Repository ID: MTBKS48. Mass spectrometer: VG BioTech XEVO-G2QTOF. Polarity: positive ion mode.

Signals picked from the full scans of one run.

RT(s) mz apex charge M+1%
289 209.158 3.5e2 - -
290 191.149 3.3e2 - -
290 110.020 3.8e2 - -
290 182.985 4.5e2 - -
291 182.988 4.1e2 - -
291 133.102 4.7e2 - -
291 182.985 4.0e2 - -
291 209.153 6.1e2 - -
291 154.989 5.1e2 - -
292 169.977 8.7e2 - -
292 191.141 8.9e2 - -
292 171.994 3.5e2 - -
292 575.182 8.2e2 1 37
292 575.174 9.1e2 - -
293 351.103 5.4e2 - -
294 370.122 4.2e2 - -
294 526.210 4.4e2 - -
294 208.066 4.2e2 - -
294 747.328 3.4e2 - -
294 482.228 3.4e2 - -
294 592.171 4.2e2 - -
294 649.292 6.6e2 - -
295 631.137 3.5e2 - -
295 526.221 7.3e2 - -
295 335.061 4.1e2 - -
295 809.335 5.4e2 - -
295 650.286 3.6e2 - -
295 809.309 5.2e2 - -
295 747.331 4.5e2 - -
295 182.983 4.5e2 - -
295 368.111 3.7e2 - -
295 810.339 3.6e2 - -
296 202.125 8.4e2 - -
296 747.319 7.7e2 - -
296 794.326 8.8e2 - -
296 749.331 3.8e2 - -
296 182.986 3.3e2 - -
297 111.020 5.4e2 - -
297 747.332 4.1e2 - -
297 110.021 3.8e2 - -
297 127.039 3.9e2 - -
297 793.341 5.5e2 - -
298 169.975 5.5e2 - -
298 182.984 4.5e2 - -
298 182.988 3.6e2 - -
298 335.060 3.4e2 - -
299 111.022 5.5e2 - -
299 369.112 3.8e2 - -
299 130.964 3.3e2 - -
299 133.105 3.3e2 - -
300 575.178 4.8e2 - -
300 154.990 5.7e2 - -
300 160.077 3.6e2 - -
300 439.194 4.0e2 1 27
300 575.185 3.5e2 - -
300 137.096 3.4e2 - -
300 133.101 6.8e2 - -
300 186.952 3.6e2 - -
301 219.104 3.3e2 - -
301 192.144 3.3e2 - -
301 186.960 8.4e2 - -
301 457.209 4.5e2 - -
301 421.187 4.1e2 - -
301 575.174 5.3e2 - -
301 128.953 6.0e2 - -
301 112.018 3.9e2 - -
302 199.991 3.8e2 - -
302 174.055 7.7e2 - -
302 575.173 3.7e2 - -
303 110.020 4.5e2 - -
303 169.981 4.6e2 - -
303 193.044 5.3e2 - -
303 545.272 3.7e2 - -
304 738.320 4.5e2 1 22
304 544.264 8.9e2 - -
304 734.307 4.0e2 - -
304 383.243 3.8e2 - -
305 734.280 3.9e2 - -
305 544.272 8.6e2 - -
305 287.136 4.3e2 - -
305 512.208 3.7e2 - -
305 574.271 6.5e2 - -
305 544.262 6.8e2 - -
305 706.296 4.4e2 - -
306 452.213 4.1e2 - -
306 602.264 3.3e2 - -
306 635.268 8.3e2 - -
306 575.175 6.1e2 1 24
306 154.988 3.4e2 - -
306 635.278 8.5e2 - -
306 512.201 6.0e2 - -
306 734.290 3.8e2 1 64
306 186.957 8.7e2 - -
306 621.291 5.5e2 - -
306 576.279 3.8e2 - -
306 636.273 4.4e2 - -
307 325.103 6.8e2 - -
307 621.280 4.0e2 - -
307 337.102 6.0e2 - -
307 337.108 7.7e2 - -
